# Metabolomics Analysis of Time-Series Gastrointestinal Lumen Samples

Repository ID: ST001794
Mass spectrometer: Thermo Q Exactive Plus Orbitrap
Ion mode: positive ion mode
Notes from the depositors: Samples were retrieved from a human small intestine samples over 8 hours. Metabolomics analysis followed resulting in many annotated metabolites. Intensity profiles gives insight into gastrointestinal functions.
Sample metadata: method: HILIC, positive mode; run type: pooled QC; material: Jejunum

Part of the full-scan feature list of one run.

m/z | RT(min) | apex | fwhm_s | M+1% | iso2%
207.6397 | 9.45 | 2.2e5 | 2 | - | -
297.1177 | 9.46 | 9.2e5 | 3 | - | -
161.1289 | 9.46 | 3.6e5 | 5 | - | -
305.1353 | 9.46 | 3.1e5 | 3 | - | -
360.1509 | 9.47 | 1.1e6 | 3 | 15 | -
305.1255 | 9.47 | 3.8e5 | 5 | - | -
264.1196 | 9.47 | 2.6e5 | 3 | - | -
365.1063 | 9.48 | 1.6e6 | 3 | 16 | -
214.0359 | 9.48 | 5.5e5 | 5 | - | -
214.1503 | 9.48 | 4.8e5 | 4 | - | -
397.2386 | 9.48 | 3.9e5 | 3 | 34 | -
510.7606 | 9.49 | 6.3e5 | 3 | 63 | -
298.1020 | 9.49 | 4.6e5 | 2 | - | -
241.1303 | 9.49 | 4.3e5 | 3 | - | -
766.3698 | 9.49 | 4.0e5 | 3 | 83 | -
310.1143 | 9.49 | 2.4e5 | 9 | - | -
221.0775 | 9.49 | 2.2e5 | 3 | - | -
139.1234 | 9.50 | 1.7e6 | 19 | - | -
319.1410 | 9.50 | 1.6e6 | 6 | 15 | 9
217.0825 | 9.50 | 2.9e5 | 4 | - | -
160.0741 | 9.50 | 2.5e5 | 5 | - | -
75.1003 | 9.51 | 8.9e5 | 4 | - | -
235.0933 | 9.51 | 7.1e5 | 4 | 12 | -
291.1307 | 9.51 | 2.9e5 | 2 | - | -
193.0825 | 9.52 | 1.3e6 | 2 | 8 | -
256.0913 | 9.52 | 5.9e5 | 2 | - | -
215.0645 | 9.52 | 2.7e5 | 2 | - | -
111.0920 | 9.53 | 2.1e6 | 6 | - | -
375.2249 | 9.53 | 3.6e5 | 4 | 24 | -
190.0828 | 9.54 | 8.8e5 | 2 | - | -
283.1022 | 9.54 | 7.6e5 | 2 | - | -
164.0744 | 9.54 | 7.0e5 | 4 | - | -
212.0653 | 9.54 | 4.0e5 | 2 | - | -
102.0552 | 9.54 | 3.0e5 | 4 | - | -
508.2748 | 9.54 | 2.4e5 | 5 | - | -
261.1202 | 9.55 | 1.9e6 | 3 | 12 | -
170.0929 | 9.55 | 2.4e5 | 4 | - | -
220.0935 | 9.55 | 9.5e5 | 3 | - | -
83.0606 | 9.55 | 8.2e5 | 21 | - | -
242.0753 | 9.55 | 3.6e5 | 2 | - | -
